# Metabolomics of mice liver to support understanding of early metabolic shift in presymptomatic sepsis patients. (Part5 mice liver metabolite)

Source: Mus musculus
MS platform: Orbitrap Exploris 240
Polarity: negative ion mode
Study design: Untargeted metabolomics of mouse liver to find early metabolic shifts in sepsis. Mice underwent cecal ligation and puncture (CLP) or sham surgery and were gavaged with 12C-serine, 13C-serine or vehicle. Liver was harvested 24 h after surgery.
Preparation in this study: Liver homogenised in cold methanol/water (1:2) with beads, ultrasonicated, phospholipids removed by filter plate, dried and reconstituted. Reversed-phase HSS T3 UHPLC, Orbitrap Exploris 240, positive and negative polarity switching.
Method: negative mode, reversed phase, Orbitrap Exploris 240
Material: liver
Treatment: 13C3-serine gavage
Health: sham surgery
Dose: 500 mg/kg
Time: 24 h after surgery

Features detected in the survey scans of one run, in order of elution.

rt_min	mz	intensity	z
5.79	367.003	6.1e4	-
5.79	269.020	6.0e4	-
5.79	402.980	5.6e4	-
5.79	407.924	5.3e4	-
5.79	346.962	5.2e4	-
5.79	382.939	5.0e4	-
5.79	403.068	4.8e4	-
5.79	288.156	4.4e4	-
5.80	543.108	2.2e5	-
5.80	507.131	2.1e5	-
5.80	286.091	1.4e5	-
5.80	350.172	1.2e5	-
5.80	359.974	1.2e5	-
5.80	417.953	1.0e5	-
5.80	353.967	7.1e4	-
5.80	331.141	6.3e4	-
5.80	331.006	5.3e4	-
5.80	365.974	4.8e4	-
5.80	589.285	4.8e4	-
5.80	260.072	4.4e4	-
5.81	380.183	1.7e5	1
5.81	380.031	1.7e5	1
5.81	370.002	1.5e5	-
5.81	385.008	8.1e4	-
5.81	361.971	6.5e4	-
5.81	335.033	5.2e4	-
5.82	348.160	7.0e4	-
5.82	316.152	6.0e4	-
5.82	392.035	5.6e4	1
5.82	272.162	5.0e4	-
5.83	102.949	3.1e5	-
5.83	286.177	1.1e5	-
5.83	311.974	8.7e4	-
5.83	456.294	8.4e4	-
5.85	366.016	2.4e5	-
5.85	355.987	2.4e5	-
5.85	345.958	1.6e5	-
5.85	227.104	1.5e5	-
5.85	332.031	1.3e5	-
5.85	322.003	1.0e5	-
5.85	347.955	9.5e4	-
5.85	130.087	6.5e4	-
5.86	327.986	2.5e5	-
5.86	344.183	1.1e5	-
5.86	429.199	1.1e5	-
5.86	847.408	9.2e4	-
5.86	318.149	9.1e4	-
5.86	269.112	9.1e4	-
5.86	344.052	5.8e4	-
5.87	301.049	1.7e5	-
5.87	291.021	1.3e5	-
5.87	300.042	1.2e5	-
5.87	670.301	1.2e5	-
5.87	326.998	1.1e5	-
5.87	290.013	8.2e4	-
5.87	303.050	6.7e4	-
5.87	328.995	6.6e4	-
5.87	446.980	6.4e4	-
5.88	288.157	1.7e5	-
5.88	321.031	9.6e4	-
5.88	233.097	5.5e4	-
5.88	672.803	4.4e4	-
5.89	102.949	3.1e5	-
5.89	345.128	2.7e5	-
5.89	356.000	2.4e5	1
5.89	304.130	2.0e5	-
5.89	322.020	1.5e5	-
5.89	302.161	1.2e5	-
5.89	331.060	1.1e5	-
5.89	299.122	9.1e4	-
5.89	333.060	5.6e4	-
5.89	366.029	5.2e4	-
5.90	587.245	1.1e5	2
5.91	170.871	2.6e5	-
5.91	459.171	2.3e5	-
5.91	279.084	2.2e5	-
5.91	381.155	1.6e5	-
5.91	345.178	1.0e5	-
5.91	197.890	9.8e4	-
5.91	408.174	8.1e4	-
5.91	318.110	7.6e4	-
5.91	219.863	6.0e4	-
5.91	331.178	5.7e4	-
5.91	424.007	5.3e4	-
5.92	217.866	3.4e5	-
5.92	127.870	3.0e5	-
5.92	205.840	1.6e5	-
5.92	207.837	1.5e5	-
5.92	197.902	1.1e5	-
5.92	163.847	7.6e4	-
5.92	238.875	6.7e4	-
5.92	257.819	6.6e4	-
5.92	243.890	5.8e4	-
5.93	343.130	1.0e5	-
5.93	358.198	8.6e4	-
5.95	374.172	3.3e5	-
5.95	354.021	2.4e5	-
5.95	311.107	1.9e5	1
5.95	356.017	1.5e5	-
5.95	329.081	1.1e5	-
